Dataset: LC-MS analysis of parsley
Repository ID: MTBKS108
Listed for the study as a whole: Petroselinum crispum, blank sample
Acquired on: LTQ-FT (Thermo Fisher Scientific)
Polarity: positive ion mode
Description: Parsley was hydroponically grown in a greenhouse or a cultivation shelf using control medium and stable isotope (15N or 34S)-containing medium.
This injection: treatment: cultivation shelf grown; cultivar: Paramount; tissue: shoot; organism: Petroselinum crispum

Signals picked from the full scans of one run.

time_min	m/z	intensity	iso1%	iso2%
10.97	642.5835	4.2e4	-	-
10.97	628.5879	4.0e4	-	-
10.97	714.5473	3.9e4	-	-
10.99	552.8943	1.1e5	-	-
10.99	538.6703	7.6e4	-	-
10.99	864.4998	4.8e4	-	-
10.99	280.8298	4.1e4	-	-
10.99	258.8479	3.9e4	-	-
10.99	348.8172	3.9e4	-	-
10.99	643.5809	3.7e4	-	-
11.02	364.7912	4.6e4	-	-
11.05	718.6092	1.3e5	-	-
11.05	802.5708	1.2e5	-	-
11.05	884.5342	1.2e5	-	-
11.05	886.5319	9.8e4	-	-
11.05	968.4951	8.2e4	-	-
11.05	502.6287	7.2e4	-	-
11.05	700.6375	5.6e4	-	-
11.05	852.5832	5.0e4	-	-
11.05	394.9252	4.2e4	-	-
11.05	368.5973	4.0e4	-	-
11.05	425.3027	3.8e4	-	-
11.05	720.6058	3.7e4	-	-
11.08	970.4943	7.2e4	-	-
11.08	789.8405	6.7e4	-	-
11.08	1382.1700	5.7e4	-	-
11.08	1105.7526	5.4e4	-	-
11.08	868.5603	4.7e4	-	-
11.08	921.4704	4.6e4	-	-
11.08	870.5576	4.4e4	-	-
11.11	614.3165	1.3e5	-	-
11.11	552.8826	1.0e5	-	-
11.11	691.1020	9.7e4	-	-
11.11	502.6229	8.0e4	-	-
11.11	552.8729	7.3e4	-	-
11.11	789.8197	6.2e4	-	-
11.11	368.5935	5.1e4	-	-
11.11	274.8730	5.1e4	-	-
11.11	460.7400	4.7e4	-	-
11.11	394.9209	4.5e4	-	-
11.11	1048.5958	3.9e4	-	-
11.11	680.9306	3.8e4	-	-
11.15	794.7122	8.2e4	-	-
11.15	962.6360	7.1e4	-	-
11.15	680.7048	7.0e4	-	-
11.15	504.8716	6.9e4	-	-
11.15	710.7511	6.0e4	-	-
11.15	796.7096	5.3e4	-	-
11.15	830.6561	5.0e4	-	-
11.15	838.5911	4.6e4	-	-
11.15	258.8993	4.3e4	-	-
11.15	662.8698	4.2e4	-	-
11.15	672.7943	4.0e4	-	-
11.15	702.6674	3.7e4	-	-
11.17	862.6043	1.3e5	41	77
11.17	778.6419	1.2e5	40	73
11.17	846.6298	1.1e5	-	-
11.17	711.6534	1.0e5	-	-
11.17	426.8223	8.5e4	-	-
11.17	932.5895	7.9e4	-	-
11.17	878.6737	7.3e4	-	-
11.17	626.7884	7.2e4	-	-
11.17	946.5628	7.0e4	40	96
11.17	1014.5538	6.8e4	-	-
11.17	358.8347	6.5e4	-	-
11.17	542.8275	6.4e4	-	-
11.17	966.5374	6.0e4	-	-
11.17	342.8608	5.8e4	-	-
11.17	1032.5257	5.7e4	-	-
11.17	1030.5287	5.7e4	-	-
11.17	662.7322	5.3e4	-	-
11.17	737.6607	5.1e4	-	-
11.17	1130.4641	5.0e4	-	-
11.17	336.9490	4.9e4	-	-
11.17	420.9102	4.7e4	-	-
11.17	880.6706	4.6e4	-	-
11.17	753.6352	4.4e4	77	-
11.17	746.6938	4.4e4	-	-
11.17	998.5798	4.2e4	-	-
11.17	584.7125	4.0e4	-	-
11.17	829.6070	3.7e4	80	-
11.19	1046.5013	1.3e5	-	-
11.19	678.7068	1.3e5	-	-
11.19	696.6786	1.2e5	-	-
11.19	526.7576	1.1e5	-	-
11.19	1048.4992	1.1e5	-	-
11.19	764.6666	9.3e4	-	-
11.19	442.7962	9.2e4	-	-
11.19	930.5918	8.8e4	-	-
11.19	848.6275	8.4e4	-	-
11.19	546.7276	7.0e4	-	-
11.19	653.6987	6.2e4	-	-
11.19	274.8733	6.1e4	-	-
11.19	652.6997	6.0e4	-	-
11.19	1016.5516	5.9e4	-	-
11.19	752.6311	5.1e4	-	-
11.19	905.5832	4.9e4	-	-
11.19	528.7555	4.9e4	-	-
11.19	660.6869	4.7e4	-	-
11.19	1098.5141	4.1e4	-	-
11.22	752.6389	4.6e4	-	-
11.24	502.6534	1.1e5	-	-
11.24	394.9443	6.3e4	-	-
11.24	714.6368	5.6e4	64	-
11.24	425.3246	5.6e4	-	-
11.24	1129.4110	5.4e4	-	-
11.24	756.6148	5.3e4	54	-
11.24	952.5300	5.1e4	-	-
11.24	614.3683	4.8e4	-	-
11.24	866.5935	4.3e4	-	-
11.24	840.5790	4.0e4	-	-
11.24	799.5984	3.8e4	-	-
11.27	680.6627	9.1e4	-	-
11.27	552.9261	8.5e4	-	-
11.27	614.3578	8.2e4	-	-
11.27	885.5422	5.9e4	-	-
11.27	502.6616	5.0e4	-	-
11.27	846.5880	4.4e4	-	-
11.27	972.5026	4.1e4	-	-
11.27	764.6229	4.1e4	-	-
11.27	798.5954	3.6e4	-	-
11.30	770.5902	1.2e5	-	-
11.30	432.7459	1.1e5	-	-
11.30	382.7726	1.0e5	-	-
11.30	808.5459	9.2e4	-	-
11.30	296.8132	8.0e4	-	-
11.30	648.6729	7.8e4	-	-
11.30	616.6855	7.6e4	-	-
11.30	784.6084	6.6e4	-	-
11.30	516.7494	6.5e4	-	-
11.30	344.8167	6.4e4	-	-
11.30	426.7801	5.8e4	-	-
11.30	432.7881	5.8e4	-	-
11.30	425.3119	5.5e4	-	-
11.30	933.4892	5.3e4	-	-
11.30	671.6557	5.1e4	-	-
11.30	686.6697	5.1e4	-	-
11.30	448.7619	4.9e4	-	-
11.30	1020.4751	4.9e4	-	-
11.30	938.5515	4.8e4	-	-
11.30	668.6566	4.6e4	-	-
11.30	702.6445	4.2e4	-	-
11.30	790.5752	3.8e4	-	-
11.33	686.6284	1.4e5	-	-
11.33	548.6974	1.3e5	-	-
11.33	516.7076	1.3e5	-	-
11.33	258.8574	1.2e5	-	-
11.33	700.6464	1.0e5	-	-
11.33	890.5102	9.9e4	-	-
11.33	806.5482	9.0e4	-	-
11.33	1382.2019	8.7e4	-	-
11.33	502.6333	7.9e4	-	-
11.33	394.7899	7.7e4	-	-
11.33	1105.7784	7.6e4	-	-
11.33	858.5202	7.6e4	-	-
11.33	550.6959	6.8e4	-	-
11.33	518.7052	6.6e4	-	-
11.33	736.6010	6.4e4	-	-
11.33	936.5155	6.4e4	-	-
11.33	892.5070	5.9e4	-	-
11.33	976.4678	5.8e4	-	-
11.33	1022.4737	5.7e4	-	-
11.33	759.5992	4.8e4	-	-
11.33	212.8512	4.7e4	-	-
11.33	618.6832	4.5e4	-	-
11.35	968.5052	1.1e5	35	-
11.35	684.6725	9.9e4	-	-
11.35	510.7415	8.5e4	-	-
11.35	768.6350	7.9e4	-	-
11.35	600.7107	7.8e4	-	-
11.35	762.6254	7.1e4	-	-
11.35	852.5538	6.3e4	-	-
11.35	868.5700	6.2e4	-	-
11.35	674.6390	5.7e4	-	-
11.35	1138.4256	5.6e4	-	-
11.35	675.6381	5.3e4	-	-
11.35	870.5684	5.3e4	-	-
11.35	888.5398	4.9e4	-	-
11.35	629.6765	4.3e4	-	-
11.35	954.5262	4.3e4	-	-
11.35	258.8561	3.7e4	-	-
11.35	804.5770	3.6e4	-	-
11.38	206.8850	1.2e5	-	-
11.38	1052.4666	8.9e4	-	-
11.38	1054.4645	8.6e4	-	-
11.38	770.6326	6.6e4	-	-
11.38	630.6754	6.3e4	-	-
11.38	672.6557	6.1e4	-	-
11.38	852.5956	5.6e4	-	-
11.38	936.5579	5.1e4	-	-
11.38	1136.4267	4.4e4	-	-
11.38	258.8994	4.4e4	-	-
11.38	698.6634	4.1e4	-	-
11.38	740.6423	3.7e4	-	-
11.41	713.6383	6.3e4	-	-
11.41	671.6574	5.8e4	-	-
11.41	627.6981	4.9e4	-	-
11.41	1030.5271	4.9e4	-	-
11.44	552.8810	1.3e5	-	-
11.44	1122.3588	1.1e5	-	-
11.44	862.6042	1.1e5	-	-
11.44	614.2981	1.0e5	-	-
11.44	780.6390	9.7e4	-	-
11.44	552.8722	9.4e4	-	-
11.44	1125.8735	9.1e4	-	-
11.44	502.6266	8.7e4	-	-
11.44	789.8216	8.1e4	-	-
11.44	691.0797	7.9e4	-	-
11.44	502.6197	7.4e4	-	-
11.44	394.9196	3.9e4	-	-
11.44	956.5041	3.7e4	-	-
11.44	460.7381	3.7e4	-	-
11.47	1124.1135	1.2e5	-	-
11.47	1127.6390	1.1e5	-	-
11.47	700.6258	1.1e5	-	-
11.47	532.7024	9.9e4	-	-
11.47	696.6783	9.6e4	-	-
11.47	868.5491	9.0e4	-	-
11.47	870.5462	9.0e4	-	-
11.47	922.5581	8.2e4	-	-
11.47	946.5654	7.0e4	-	-
11.47	364.7798	6.2e4	-	-
11.47	460.7441	6.1e4	-	-
11.47	872.5427	4.5e4	-	-
11.47	425.3027	4.5e4	-	-
11.47	520.0886	4.4e4	-	-
11.47	294.8434	3.9e4	-	-
11.51	616.6640	1.2e5	-	-
11.51	702.6235	1.1e5	-	-
11.51	618.6616	1.0e5	-	-
11.51	786.5850	9.6e4	-	-
11.51	448.7412	9.5e4	-	-
11.51	518.8377	9.4e4	-	-
11.51	534.7002	8.9e4	-	-
11.51	394.9361	8.8e4	-	-
11.51	610.5658	8.2e4	-	-
11.51	954.5088	7.5e4	-	-
11.51	670.6712	7.4e4	-	-
11.51	450.7389	7.2e4	64	-
11.51	784.5866	7.1e4	-	-
11.51	480.4910	7.0e4	-	-
11.51	368.6072	6.8e4	-	-
11.51	460.7580	6.3e4	-	-
11.51	479.8497	6.1e4	-	-
11.51	280.8183	5.9e4	-	-
11.51	788.5821	5.4e4	-	-
11.51	520.9680	4.4e4	-	-
11.51	670.7087	4.4e4	-	-
11.51	708.6403	4.3e4	-	-
11.51	611.6040	4.3e4	-	-
11.51	704.6216	4.1e4	-	-
11.51	559.8847	3.8e4	-	-
11.54	748.6431	1.3e5	-	-
11.54	1014.5534	1.2e5	-	-
11.54	563.8359	1.0e5	-	-
11.54	1132.4622	8.5e4	40	68
11.54	512.7820	8.2e4	-	-
11.54	839.1618	8.2e4	-	-
11.54	342.8609	8.2e4	-	-
11.54	394.9250	8.0e4	-	-
11.54	518.0900	8.0e4	-	-
11.54	612.7170	7.8e4	-	-
11.54	921.4699	7.3e4	-	-
11.54	482.1018	7.1e4	-	-
11.54	751.7735	6.9e4	-	-
11.54	368.5998	6.9e4	-	-
11.54	652.6990	6.6e4	-	-
11.54	615.7942	6.5e4	-	-
11.54	258.8995	6.4e4	-	-
11.54	481.7788	6.3e4	-	-
11.54	564.7215	6.3e4	-	-
11.54	302.9876	6.0e4	-	-
11.54	516.2303	5.9e4	-	-
11.54	1032.5262	5.7e4	-	-
11.54	208.8831	5.5e4	-	-
11.54	560.7580	5.5e4	-	-
11.54	562.5126	5.5e4	-	-
11.54	458.7615	5.5e4	-	-
11.54	840.1419	5.2e4	-	-
11.54	745.5379	4.8e4	-	-
11.54	480.8122	4.5e4	-	-
11.54	968.5339	3.8e4	-	-
11.57	502.6360	1.4e5	-	-
11.57	835.6427	1.4e5	-	-
11.57	677.0238	1.4e5	-	-
11.57	560.3210	1.3e5	-	-
11.57	612.6464	1.3e5	-	-
11.57	930.5922	1.3e5	-	-
11.57	959.6759	1.3e5	-	-
11.57	426.8223	1.3e5	-	-
11.57	673.2206	1.3e5	-	-
11.57	789.8436	1.3e5	-	-
11.57	562.0730	1.3e5	-	-
11.57	747.0874	1.3e5	-	-
11.57	583.7582	1.3e5	-	-
11.57	778.6417	1.3e5	-	-
11.57	675.7512	1.2e5	-	-
11.57	667.7195	1.2e5	-	-
11.57	518.4636	1.2e5	-	-
11.57	751.6812	1.2e5	-	-
11.57	596.7432	1.2e5	-	-
11.57	932.5902	1.2e5	-	-
11.57	499.7965	1.2e5	-	-
11.57	481.1341	1.1e5	-	-
11.57	462.7663	1.0e5	-	-
11.57	864.6026	8.7e4	-	-
11.57	415.8349	8.7e4	-	-
11.57	483.7232	8.2e4	-	-
11.57	837.6396	8.1e4	-	-
11.57	845.0790	7.9e4	-	-
11.57	846.0733	7.9e4	-	-
11.57	919.6042	7.6e4	-	-
11.57	921.4851	7.5e4	-	-
11.57	836.5950	7.4e4	-	-
11.57	671.9624	7.4e4	-	-
11.57	1050.4991	7.3e4	-	-
11.57	966.1230	7.2e4	-	-
11.57	753.6785	7.2e4	-	-
11.57	752.6356	7.1e4	-	-
11.57	483.0734	7.0e4	-	-
11.57	378.8048	6.8e4	-	-
11.57	669.7178	6.7e4	-	-
11.57	1005.5644	6.6e4	-	-
11.57	948.5621	6.5e4	-	-
11.57	716.7264	6.2e4	-	-
11.57	1003.5641	6.1e4	-	-
11.57	921.6024	6.1e4	-	-
11.57	947.5615	6.0e4	-	-
11.57	920.5583	5.8e4	-	-
11.57	921.5571	5.7e4	-	-
11.57	863.6021	5.7e4	-	-
11.57	706.6387	5.6e4	-	-
11.57	1006.5207	5.6e4	-	-
11.57	960.9584	5.5e4	-	-
11.57	1100.5122	5.3e4	-	-
11.57	520.3395	5.3e4	-	-
11.57	923.5556	5.2e4	-	-
11.57	1090.4791	5.1e4	-	-
11.57	885.6470	5.1e4	-	-
11.57	821.6231	4.8e4	-	-
11.57	1216.4223	4.7e4	-	-
11.57	957.1215	4.6e4	-	-
11.57	884.5705	4.2e4	-	-
11.57	833.5803	4.2e4	-	-
11.57	519.9631	4.2e4	-	-
11.57	749.4238	4.1e4	-	-
11.57	850.6249	4.0e4	-	-
11.57	450.2240	4.0e4	-	-
11.57	880.5357	3.8e4	-	-
11.57	428.8205	3.8e4	-	-
11.57	800.6098	3.8e4	-	-
11.57	544.7165	3.7e4	-	-
11.57	448.5391	3.7e4	-	-
11.57	1098.5149	3.7e4	-	-
11.57	516.7248	3.7e4	-	-
11.57	796.5820	3.6e4	-	-
11.60	546.7275	1.3e5	-	-
11.60	502.6432	1.3e5	-	-
11.60	966.5366	1.3e5	-	-
11.60	669.6723	1.3e5	-	-
11.60	753.6348	1.1e5	56	-
11.60	837.5945	1.1e5	64	-
11.60	585.7110	1.0e5	52	-
11.60	1382.2068	1.0e5	-	-
11.60	847.0700	1.0e5	-	-
11.60	1105.7793	9.6e4	-	-
11.60	1130.4644	9.4e4	-	-
11.60	394.9300	8.9e4	-	-
11.60	613.6924	8.4e4	-	-
11.60	585.7562	8.0e4	-	-
11.60	519.5875	7.9e4	-	-
11.60	653.6989	7.8e4	-	-
11.60	1016.5516	7.6e4	-	-
11.60	520.7162	7.5e4	-	-
11.60	1353.9984	7.3e4	-	-
11.60	460.7521	7.2e4	-	-
11.60	717.7227	7.1e4	-	-
11.60	450.5061	6.9e4	-	-
11.60	208.8841	6.7e4	-	-
11.60	695.6795	6.7e4	-	-
11.60	559.4490	6.5e4	-	-
11.60	674.4836	6.3e4	-	-
11.60	1348.9172	6.2e4	-	-
11.60	501.7946	6.1e4	-	-
11.60	841.1247	6.0e4	-	-
11.60	584.7116	6.0e4	-	-
11.60	737.6607	5.9e4	-	-
11.60	561.6339	5.5e4	-	-
11.60	368.6136	5.5e4	-	-
11.60	801.6869	5.4e4	-	-
11.60	425.3237	5.2e4	-	-
11.60	480.1702	5.1e4	-	-
11.60	758.7043	5.0e4	-	-
11.60	517.3445	4.9e4	-	-
11.60	843.6664	4.8e4	-	-
11.60	449.9423	4.2e4	-	-
11.60	736.6611	3.8e4	-	-
11.60	750.9886	3.7e4	-	-
11.60	628.6727	3.7e4	-	-
11.60	448.2592	3.7e4	-	-
